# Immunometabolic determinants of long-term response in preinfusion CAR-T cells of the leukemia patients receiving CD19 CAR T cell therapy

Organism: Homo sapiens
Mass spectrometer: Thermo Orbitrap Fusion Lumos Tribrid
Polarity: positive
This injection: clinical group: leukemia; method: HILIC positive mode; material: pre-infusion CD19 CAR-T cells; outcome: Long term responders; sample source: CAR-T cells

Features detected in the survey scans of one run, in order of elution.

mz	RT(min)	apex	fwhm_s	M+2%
171.1015	0.06	1.4e5	5	-
193.0064	0.06	1.2e5	8	-
89.0709	0.06	1.1e5	4	-
95.0184	0.07	1.3e6	14	-
138.1025	0.07	1.2e6	10	-
76.0393	0.07	9.5e5	11	-
190.1088	0.07	9.3e5	46	-
167.0927	0.07	9.0e5	4	-
165.1134	0.07	8.7e5	46	-
153.1135	0.07	8.0e5	47	-
128.0818	0.07	7.3e5	8	-
125.0839	0.07	6.6e5	8	-
87.0916	0.07	6.4e5	14	-
154.9774	0.07	3.2e5	8	-
167.1291	0.07	3.1e5	5	-
203.1038	0.07	3.0e5	4	-
206.1036	0.07	3.0e5	47	-
102.0549	0.07	2.9e5	12	-
123.0666	0.07	2.7e5	43	-
219.1354	0.07	2.6e5	11	-
179.1292	0.07	2.4e5	10	-
169.1699	0.07	2.4e5	6	-
140.1182	0.07	2.2e5	10	-
72.0807	0.07	2.1e5	10	-
318.1913	0.07	2.1e5	8	-
169.1083	0.07	1.9e5	5	-
168.1132	0.07	1.8e5	7	-
295.1413	0.07	1.7e5	6	-
208.1696	0.07	1.6e5	20	-
154.0611	0.07	1.6e5	25	-
217.1045	0.07	1.6e5	6	-
195.0877	0.07	1.3e5	11	-
242.1395	0.07	1.3e5	4	-
153.1022	0.07	1.3e5	17	-
246.1346	0.07	1.2e5	6	-
258.2063	0.07	1.2e5	5	-
139.1229	0.07	1.2e5	6	-
254.1753	0.07	1.2e5	3	-
204.1382	0.07	1.2e5	4	-
74.0600	0.08	1.2e6	14	-
142.0975	0.08	3.1e5	48	-
116.1069	0.08	3.0e5	20	-
223.1189	0.08	2.7e5	10	-
245.1510	0.08	1.8e5	13	-
233.1512	0.08	1.8e5	8	-
242.1149	0.08	1.5e5	11	-
150.0856	0.08	1.5e5	15	-
185.0922	0.08	1.4e5	8	-
239.1279	0.08	1.4e5	6	-
194.1401	0.09	1.6e5	9	-
127.1229	0.09	1.4e5	6	-
168.1019	0.09	1.4e5	15	-
574.9110	0.09	1.3e5	4	-
187.1078	0.09	1.2e5	3	-
346.1319	0.09	1.0e5	5	-
152.0473	0.09	2.7e5	8	-
191.1291	0.09	2.3e5	12	-
196.0040	0.09	1.7e5	10	-
244.1548	0.09	1.5e5	12	-
417.1689	0.09	1.1e5	5	-
142.1227	0.09	1.0e5	5	-
154.1226	0.10	2.2e5	5	-
228.1242	0.10	2.1e5	47	-
268.1305	0.10	2.0e5	13	-
289.2568	0.10	1.8e5	5	-
209.1536	0.10	1.6e5	16	-
267.1351	0.10	1.5e5	3	-
234.1490	0.10	1.4e5	7	-
227.2118	0.10	1.4e5	14	-
228.1596	0.10	1.3e5	19	-
146.0925	0.10	1.1e5	5	-
362.2174	0.10	1.1e5	6	-
101.0345	0.12	9.6e5	24	-
239.1140	0.12	2.0e5	8	-
111.0665	0.12	1.9e5	7	-
164.0567	0.12	1.4e5	41	-
126.0928	0.12	1.2e5	11	-
135.0916	0.12	1.1e5	4	-
96.0682	0.13	9.7e5	8	-
86.0838	0.13	6.6e5	13	-
98.0793	0.13	4.1e5	24	-
160.0743	0.13	3.7e5	8	-
215.1038	0.13	3.6e5	13	-
139.0977	0.13	3.2e5	8	-
174.0901	0.13	2.0e5	10	-
212.0929	0.13	1.6e5	25	-
162.0856	0.13	1.6e5	7	-
71.0603	0.13	1.4e5	46	-
353.3245	0.13	1.3e5	16	-
171.0763	0.13	1.2e5	10	-
355.0701	0.13	1.0e5	6	-
212.1281	0.14	1.8e5	20	-
234.1350	0.14	1.4e5	9	-
335.2946	0.14	1.2e5	8	-
214.1227	0.14	1.1e5	9	-
137.0821	0.15	1.1e6	10	-
112.0631	0.15	2.2e5	7	-
174.0773	0.15	1.9e5	24	-
244.1307	0.15	1.7e5	12	-
259.1301	0.15	1.6e5	11	-
180.0962	0.15	1.6e5	7	-
309.1571	0.15	1.4e5	10	-
208.1192	0.17	2.3e5	40	-
182.1540	0.17	1.2e5	11	-
185.0821	0.17	1.1e5	4	-
176.0931	0.18	7.0e5	24	-
204.1243	0.18	5.6e5	47	-
231.1355	0.18	4.4e5	11	-
258.1462	0.18	3.1e5	5	-
270.1462	0.18	3.0e5	10	-
218.1400	0.18	2.5e5	35	-
232.1193	0.18	1.8e5	37	-
297.1572	0.18	1.7e5	45	-
205.1201	0.18	1.6e5	11	-
162.0774	0.18	1.3e5	27	-
208.1080	0.18	1.3e5	9	-
180.1133	0.18	1.1e5	7	-
139.0976	0.19	2.3e5	5	-
119.0604	0.20	1.7e5	12	-
223.9264	0.20	1.2e5	8	-
172.1332	0.20	1.1e5	12	-
197.0008	0.21	1.2e6	4	-
96.0556	0.21	1.2e6	11	-
200.0931	0.21	9.4e5	7	-
135.0791	0.21	9.1e5	2	-
152.0819	0.21	8.9e5	4	-
108.0556	0.21	7.9e5	9	-
214.9876	0.21	7.9e5	2	-
124.0924	0.21	6.1e5	6	-
165.9828	0.21	4.4e5	2	-
177.0772	0.21	4.1e5	11	-
72.0681	0.21	4.0e5	3	-
191.0928	0.21	3.9e5	4	-
147.0666	0.21	3.7e5	5	-
99.0682	0.21	3.2e5	3	-
105.0447	0.21	2.7e5	12	-
85.0787	0.21	2.3e5	4	-
137.0902	0.21	2.1e5	7	-
124.0938	0.21	2.1e5	4	-
132.0556	0.21	2.1e5	8	-
85.0780	0.21	2.1e5	8	-
150.0663	0.21	1.9e5	28	-
133.0760	0.21	1.9e5	27	-
201.1134	0.21	1.6e5	12	-
94.0525	0.21	1.6e5	5	-
178.0853	0.21	1.4e5	5	-
136.0505	0.21	1.4e5	5	-
203.1120	0.21	1.3e5	8	-
199.0975	0.21	1.1e5	12	-
126.0742	0.21	1.1e5	6	-
267.1352	0.21	1.1e5	9	-
218.1036	0.22	3.7e5	3	-
127.0751	0.22	1.1e5	4	-
230.0038	0.23	1.6e5	18	-
180.9817	0.24	1.2e5	11	-
208.0208	0.24	1.1e5	16	-
139.9878	0.25	8.1e5	46	-
253.0207	0.25	7.7e5	12	-
170.1175	0.25	6.8e5	8	-
194.9973	0.25	6.0e5	12	-
132.1019	0.25	5.6e5	20	-
214.1438	0.25	5.0e5	20	-
124.0524	0.25	4.7e5	10	-
352.3210	0.25	4.3e5	8	-
167.9864	0.25	3.5e5	9	-
141.9833	0.25	3.3e5	8	-
222.1489	0.25	3.2e5	12	-
196.1332	0.25	3.0e5	12	-
178.9863	0.25	2.6e5	6	-
211.9931	0.25	2.4e5	10	-
184.0016	0.25	2.0e5	34	-
208.9986	0.25	1.6e5	20	-
250.1439	0.25	1.6e5	20	-
283.1751	0.25	1.4e5	5	-
289.2569	0.25	1.3e5	16	-
169.9659	0.25	1.3e5	10	-
254.1149	0.25	1.3e5	17	-
214.1226	0.25	1.2e5	6	-
151.9752	0.25	1.2e5	24	-
275.0947	0.25	1.2e5	6	-
139.1230	0.25	1.1e5	5	-
202.0887	0.25	1.1e5	6	-
180.1384	0.25	1.1e5	22	-
392.2283	0.25	1.1e5	10	-
308.1858	0.25	1.0e5	2	-
128.1182	0.26	4.7e5	5	-
192.0881	0.26	1.4e5	48	-
173.0920	0.26	1.4e5	13	-
346.1318	0.26	1.3e5	10	-
234.1489	0.26	1.1e5	5	-
138.1025	0.27	7.9e5	5	-
256.1305	0.27	2.9e5	12	-
206.1400	0.27	2.7e5	9	-
282.1461	0.27	1.8e5	12	-
284.1616	0.27	1.4e5	6	-
248.1143	0.27	1.2e5	9	-
304.1758	0.27	1.1e5	15	-
239.1279	0.27	1.1e5	7	-
294.2064	0.27	1.0e5	6	-
95.0184	0.29	8.2e5	12	-
